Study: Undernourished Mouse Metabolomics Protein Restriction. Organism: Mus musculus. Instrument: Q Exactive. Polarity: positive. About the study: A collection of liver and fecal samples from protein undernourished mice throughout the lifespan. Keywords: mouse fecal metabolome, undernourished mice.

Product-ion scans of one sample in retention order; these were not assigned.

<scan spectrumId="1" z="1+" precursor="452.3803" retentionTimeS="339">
<mz>55.0553 67.0552 69.0710 79.0553 81.0710 91.0551 93.0710 95.0868 105.0714 107.0869 109.1028 119.0873 121.1027 131.0873 133.1033 135.1185 143.0874 145.1035 147.1189 149.1349 157.1034 159.1195 161.1342 171.1192 173.1350 199.1504 201.1663 213.1664 215.1819 227.1828 241.1971 253.1992 363.3087 381.3197 399.3308 417.3417</mz>
<i>10 21 11 17 45 9 27 30 25 32 35 21 16 17 16 13 10 35 16 11 17 30 8 16 14 9 13 20 8 13 8 9 16 100 98 57</i>
</scan>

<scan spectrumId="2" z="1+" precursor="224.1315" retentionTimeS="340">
<mz>53.0394 58.0662 60.0817 70.9969 77.0396 79.0553 91.0555 93.0712 95.0504 103.0553 105.0462 113.9656 119.0508 121.0665 137.9655 141.9612 155.9770 156.9857 159.9716 165.0570 200.9755 224.1311</mz>
<i>2 13 10 1 4 26 20 67 6 2 2 7 7 23 2 2 6 2 4 33 5 100</i>
</scan>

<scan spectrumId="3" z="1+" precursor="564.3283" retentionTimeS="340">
<mz>55.0553 67.0551 69.0711 79.0553 81.0709 83.0868 91.0553 93.0711 95.0872 95.0923 105.0714 107.0871 109.1027 115.0402 119.0875 121.1029 131.0873 133.1033 141.0930 145.1032 147.1191 159.1195 161.1354 163.1496 201.0466 211.2036 213.1665 241.1992 291.0299 395.2964 413.3105 416.9861 431.3213 455.8790 461.0272 540.7406</mz>
<i>5 13 7 14 39 8 12 30 34 5 26 13 9 8 19 16 13 18 7 21 14 29 13 7 6 8 13 9 7 12 93 9 100 8 7 8</i>
</scan>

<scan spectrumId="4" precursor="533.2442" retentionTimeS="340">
<mz>56.0505 67.0553 79.0554 81.0711 84.0456 88.0406 91.0555 93.0712 95.0866 105.0715 107.0869 109.1028 119.0872 122.0286 126.0238 130.0517 131.0875 133.1030 143.0875 145.1034 147.1185 157.1037 159.1199 171.1195 183.1195 199.1508 208.0662 209.1353 213.1667 227.1457 319.2476 337.2571 462.2732 480.2828 498.2949 533.2422</mz>
<i>9 6 5 8 40 9 6 8 6 6 6 4 9 4 42 100 4 5 4 4 3 6 6 3 4 5 3 6 4 5 6 9 29 19 5 5</i>
</scan>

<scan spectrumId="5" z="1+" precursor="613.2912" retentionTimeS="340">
<mz>55.0553 67.0553 81.0710 93.0712 95.0869 105.0714 107.0871 108.0127 109.1027 119.0872 121.1030 126.0237 131.0871 133.1033 143.0878 145.1030 147.1184 157.1036 159.1192 169.1034 171.1197 183.1192 185.1348 199.1505 208.0663 209.1352 211.1518 213.1669 227.1463 227.1814 319.2460 337.2567 462.2733 480.2841 498.2942 516.3063</mz>
<i>6 6 14 13 11 16 14 7 7 14 7 97 9 11 9 13 8 13 19 6 9 13 11 14 13 31 9 13 17 9 20 30 100 54 35 17</i>
</scan>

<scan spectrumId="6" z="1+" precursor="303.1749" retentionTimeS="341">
<mz>67.0553 79.0555 81.0708 96.0819 106.0669 108.0825 110.0980 120.0825 121.0902 124.0774 134.0984 138.0930 148.0778 162.0934 166.0884 174.0939 180.1045 198.1298 202.1257 213.1042 214.1119 215.1207 215.1586 226.1264 227.1203 228.1289 229.1347 230.1430 243.1524 243.1776 257.1322 285.1631 303.1741</mz>
<i>2 3 2 4 3 4 2 9 6 34 3 8 6 3 9 2 100 5 3 4 2 7 3 5 4 7 3 5 75 5 3 2 100</i>
</scan>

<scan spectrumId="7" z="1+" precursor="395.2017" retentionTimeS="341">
<mz>55.0553 67.0551 71.0868 76.9157 79.0553 81.0711 91.0554 93.0710 95.0866 105.0714 107.0506 107.0869 108.0825 119.0875 120.0826 121.0902 124.0776 153.1294 196.1144 197.0857 198.0938 210.0933 211.1026 212.1098 222.8856 226.1257 229.1363 236.1106 254.1205 255.0924 270.1155 271.1234 272.1315 289.1587 331.1969 395.2011</mz>
<i>3 4 4 3 8 4 8 6 6 4 16 4 4 4 20 6 25 5 4 7 19 4 4 33 3 38 7 3 8 4 7 91 80 17 5 100</i>
</scan>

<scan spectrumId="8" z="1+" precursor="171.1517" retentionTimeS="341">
<mz>55.0553 72.0454 83.0865 89.0722 100.1133 109.1450 140.8943 171.1516</mz>
<i>25 100 27 88 7 3 3 89</i>
</scan>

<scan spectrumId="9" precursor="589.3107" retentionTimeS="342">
<mz>86.0537 108.0821 124.0779 133.0672 136.0776 164.0726 180.1042 210.1177 211.1266 249.0632 279.7728 299.1434 301.1595 303.1748 332.1798 333.1873 343.1691 346.1960 348.2120 392.2025 406.2174 421.2431 464.2241 465.2304 589.3079</mz>
<i>6 13 9 8 12 11 29 7 13 6 7 33 17 13 12 48 36 97 37 9 24 15 100 70 80</i>
</scan>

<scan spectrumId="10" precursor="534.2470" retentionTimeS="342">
<mz>55.0553 56.0505 67.0553 69.0709 79.0553 81.0710 84.0456 85.0488 88.0405 91.0555 93.0713 95.0869 105.0715 107.0870 119.0873 122.0286 126.0238 130.0518 131.0552 133.1030 162.0241 189.1659 462.2745 463.2776 534.2444</mz>
<i>2 10 5 3 5 4 43 3 23 7 5 4 8 3 7 3 7 100 12 4 5 2 3 3 5</i>
</scan>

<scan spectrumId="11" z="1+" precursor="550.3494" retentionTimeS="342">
<mz>67.0552 69.0709 79.0553 81.0710 83.0866 91.0553 93.0712 95.0869 105.0714 107.0871 109.1028 119.0874 121.1028 127.1138 131.0874 133.1031 135.1191 143.0873 145.1032 147.1191 157.1035 159.1190 171.1191 173.1351 185.1358 199.1508 201.1675 213.1667 227.1825 241.1981 253.1978 255.2139 363.3095 381.3199 399.3311 417.3419</mz>
<i>15 10 9 33 7 7 17 24 20 23 29 20 14 7 12 16 10 8 30 10 12 26 13 10 9 11 8 14 9 7 10 12 13 100 100 78</i>
</scan>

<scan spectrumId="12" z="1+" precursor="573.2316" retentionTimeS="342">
<mz>81.0710 89.9453 91.0554 95.0870 107.0873 109.1029 119.0872 159.1189 164.0723 165.0206 165.0809 174.0925 192.1039 199.0668 213.0813 228.0688 237.0469 255.0912 270.0789 294.0804 311.0808 328.0860 329.0939 330.0994 427.1916 448.1451 449.1525 450.1617 453.1707 484.5853 573.2325</mz>
<i>10 5 7 8 8 9 11 8 10 8 6 6 10 6 8 17 7 7 9 27 9 38 81 8 12 8 82 12 9 7 100</i>
</scan>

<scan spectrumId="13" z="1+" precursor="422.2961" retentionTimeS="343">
<mz>67.0552 79.0553 81.0710 85.0659 91.0556 93.0711 95.0869 99.0456 105.0712 107.0870 109.1030 119.0874 121.1033 123.0821 135.0819 143.0877 145.1032 157.1033 159.1192 171.1188 183.1192 185.1347 196.1247 197.1352 209.1359 211.1502 235.1513 243.1410 305.2296 323.2417 351.2375 369.2468 387.2574 395.0042 404.2572 405.2697</mz>
<i>7 9 12 6 7 13 13 6 12 17 8 10 9 6 8 8 17 9 15 8 10 6 6 21 11 8 6 36 11 13 29 100 81 6 7 23</i>
</scan>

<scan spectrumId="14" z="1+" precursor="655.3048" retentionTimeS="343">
<mz>55.0549 70.9246 81.0716 94.0664 124.0772 148.0780 180.1046 273.1638 301.1588 302.1634 429.1638 431.1873</mz>
<i>5 9 7 6 9 8 10 19 100 10 7 38</i>
</scan>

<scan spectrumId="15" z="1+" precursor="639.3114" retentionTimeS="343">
<mz>124.0779 148.0776 164.1095 166.0881 180.1045 192.1048 209.1313 213.1052 214.1495 227.1212 229.1368 241.1372 242.1451 243.1525 257.1319 259.1485 273.1631 301.1588 302.1628 353.1552 371.1652 413.1766 429.1713 431.1865 639.3110</mz>
<i>8 2 2 3 3 2 4 3 4 5 5 3 4 3 3 3 15 100 4 3 2 2 6 25 2</i>
</scan>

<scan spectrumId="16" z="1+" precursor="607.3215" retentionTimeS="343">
<mz>106.0669 120.0825 124.0780 138.0935 148.0778 166.0886 167.0918 180.1046 227.1207 245.1334 273.1620 287.1436 289.1579 290.1628 291.1747 301.1585 303.1744 305.1540 482.2346 589.3054</mz>
<i>10 3 8 4 33 100 4 36 2 2 4 3 3 4 24 28 14 6 3 3</i>
</scan>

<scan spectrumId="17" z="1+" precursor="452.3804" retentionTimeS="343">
<mz>67.0552 69.0710 79.0553 81.0709 83.0868 91.0553 93.0712 95.0871 105.0714 107.0870 109.1029 119.0874 121.1030 126.0235 131.0873 133.1029 135.1191 145.1035 147.1188 149.1349 157.1031 159.1190 161.1348 171.1193 185.1354 187.1505 199.1509 213.1662 227.1826 253.1982 255.2143 363.3096 381.3199 389.4207 399.3320 417.3423</mz>
<i>21 8 12 28 15 9 15 27 19 23 29 20 19 7 13 17 9 19 7 6 6 30 12 12 6 6 11 16 10 8 9 12 100 6 58 43</i>
</scan>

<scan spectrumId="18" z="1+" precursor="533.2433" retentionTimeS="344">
<mz>56.0505 67.0552 79.0553 81.0710 84.0456 88.0405 91.0555 93.0712 95.0868 105.0714 119.0874 122.0290 126.0238 130.0517 133.1030 162.0242 189.1669 315.1502 462.2738 480.2865 533.2418</mz>
<i>9 3 4 5 42 21 7 5 2 7 5 3 4 100 4 7 3 2 4 3 9</i>
</scan>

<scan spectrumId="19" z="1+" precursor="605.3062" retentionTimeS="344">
<mz>106.0667 124.0775 134.0621 138.0932 148.0777 164.0725 166.0886 174.0937 180.1049 212.1098 229.1366 255.1157 269.1296 271.1477 273.1286 273.1630 289.1586 291.1742 299.1431 301.1588 303.1747 418.3610 480.2188 553.4398</mz>
<i>12 4 2 3 38 3 100 4 15 3 25 4 2 6 3 4 60 21 9 11 4 2 7 2</i>
</scan>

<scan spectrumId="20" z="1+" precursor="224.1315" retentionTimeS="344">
<mz>53.0394 58.0662 60.0818 77.0397 79.0554 91.0556 93.0712 95.0505 96.9387 105.0462 113.9653 119.0509 121.0665 141.9605 155.9768 159.9714 165.0570 200.9749 224.1311</mz>
<i>2 14 9 6 27 22 70 5 3 2 5 7 25 4 5 3 40 4 100</i>
</scan>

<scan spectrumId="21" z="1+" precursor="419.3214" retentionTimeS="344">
<mz>57.0709 71.0866 85.1023 119.0510 130.0674 149.0255 166.0885 295.1476 344.3776 345.1851</mz>
<i>53 100 49 4 5 76 6 7 3 3</i>
</scan>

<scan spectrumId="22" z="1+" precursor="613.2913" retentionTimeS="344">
<mz>55.0553 67.0553 79.0555 81.0711 93.0712 95.0869 105.0714 107.0869 108.0128 109.1028 119.0872 126.0238 131.0877 133.1032 143.0874 145.1032 147.1191 157.1034 159.1190 169.1029 171.1189 183.1197 185.1350 199.1510 208.0668 209.1355 211.1504 213.1667 227.1461 227.1813 319.2464 337.2569 462.2732 480.2844 498.2945 516.3049</mz>
<i>8 7 7 14 9 11 17 13 8 8 17 100 12 10 8 14 8 18 15 8 11 10 13 16 12 28 8 12 15 11 19 27 89 51 29 12</i>
</scan>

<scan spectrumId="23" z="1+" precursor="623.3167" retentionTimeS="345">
<mz>124.0775 138.0933 148.0777 164.0722 164.1091 227.1214 229.1373 239.1224 241.1375 243.1538 255.1526 273.1265 273.1614 275.1418 287.1439 288.1493 289.1584 299.1432 301.1587 305.1539 313.1583 317.1534 346.1954 348.1772 408.1952 414.1839 422.2135 466.2024 468.2189 480.2204 498.2308 499.2325 500.2456 587.2914 605.3068 623.3114</mz>
<i>31 38 15 18 13 10 20 10 10 8 15 9 7 8 8 9 18 66 65 21 11 8 10 9 12 14 9 12 100 9 29 26 9 18 49 39</i>
</scan>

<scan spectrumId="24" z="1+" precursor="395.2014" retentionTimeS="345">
<mz>55.0551 67.0553 70.9555 79.0553 81.0710 91.0560 93.0710 95.0871 105.0711 107.0506 107.0872 108.0827 109.1030 117.0719 120.0824 121.0904 124.0777 165.0204 197.0860 198.0943 212.1097 226.1256 254.1212 255.0898 270.1145 271.1240 272.1314 289.1599 301.0745 313.1863 377.1880 395.2012</mz>
<i>3 8 4 9 7 4 9 8 6 10 6 5 4 4 11 7 28 6 5 18 32 47 8 4 5 100 82 5 6 5 4 83</i>
</scan>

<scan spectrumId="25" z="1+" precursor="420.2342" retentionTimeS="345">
<mz>57.0709 69.0706 71.0865 81.0713 85.1022 91.0552 95.0870 106.0668 124.0774 130.0671 136.0775 149.0255 150.0289 164.0730 166.0886 180.1048 199.1042 222.1181 235.1257 277.1377 280.1244 291.1743 295.1481 303.1744</mz>
<i>16 2 28 3 14 2 2 5 5 50 5 24 5 5 74 19 2 3 5 2 7 19 100 9</i>
</scan>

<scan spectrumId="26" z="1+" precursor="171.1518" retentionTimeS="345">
<mz>55.0553 65.9048 72.0454 72.0678 83.0866 89.0722 100.1134 124.0515 133.8468 171.1514</mz>
<i>27 3 100 3 31 91 5 3 3 93</i>
</scan>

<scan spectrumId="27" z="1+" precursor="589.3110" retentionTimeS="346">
<mz>59.9903 81.0710 108.0820 119.0873 136.0768 148.1152 211.1262 219.9890 225.1420 257.1068 288.7823 299.1432 301.1592 318.1644 333.1880 343.1704 346.1955 348.2108 353.3310 392.2020 405.2097 406.2182 421.2403 464.2244 465.2317 466.2382 589.3102</mz>
<i>5 7 11 5 6 6 15 5 6 5 5 18 12 14 54 21 89 26 6 14 7 18 10 100 58 8 78</i>
</scan>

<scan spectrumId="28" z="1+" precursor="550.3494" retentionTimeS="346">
<mz>55.0552 67.0554 69.0711 79.0554 81.0710 91.0556 93.0713 95.0869 105.0714 107.0870 109.1027 119.0872 121.1032 127.1132 131.0875 133.1032 135.1187 143.0875 145.1034 147.1189 157.1033 159.1192 161.1344 171.1188 173.1346 185.1350 187.1508 199.1506 213.1669 227.1825 253.1982 255.2144 363.3100 381.3202 399.3311 417.3417</mz>
<i>8 15 12 10 29 9 19 25 22 26 31 22 9 11 12 16 9 8 27 14 13 22 7 16 12 7 7 11 14 8 9 13 16 84 100 79</i>
</scan>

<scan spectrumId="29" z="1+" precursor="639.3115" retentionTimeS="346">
<mz>106.0664 120.0829 122.0619 124.0776 126.0237 138.0930 148.0778 166.0887 174.0947 180.1046 191.1210 209.1315 214.1497 227.1210 229.1372 241.1364 242.1453 243.1529 259.1483 269.1322 273.1636 283.1459 301.1588 302.1625 325.1601 353.1524 367.1696 383.7319 413.1761 429.1710 430.1851 431.1873 450.1552 639.3110</mz>
<i>3 3 3 10 2 3 3 3 3 7 2 3 4 6 6 4 4 3 3 2 13 3 100 5 3 2 3 2 3 4 2 39 2 3</i>
</scan>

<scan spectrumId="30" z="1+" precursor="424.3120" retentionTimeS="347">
<mz>79.0552 81.0710 93.0715 95.0868 105.0713 107.0871 109.1025 119.0877 121.1027 123.0817 131.0874 133.1031 135.1190 143.0874 145.1038 147.1189 155.0875 157.1034 159.1192 169.1041 173.1355 183.1196 185.1353 197.1344 211.1510 213.1666 227.1471 229.1614 243.1428 271.1732 335.2403 353.2522 371.2632 389.2741 407.2849 424.3099</mz>
<i>8 11 8 16 13 15 7 16 6 12 11 16 6 9 13 10 7 10 10 8 8 8 8 7 15 8 8 10 7 9 24 89 100 21 6 23</i>
</scan>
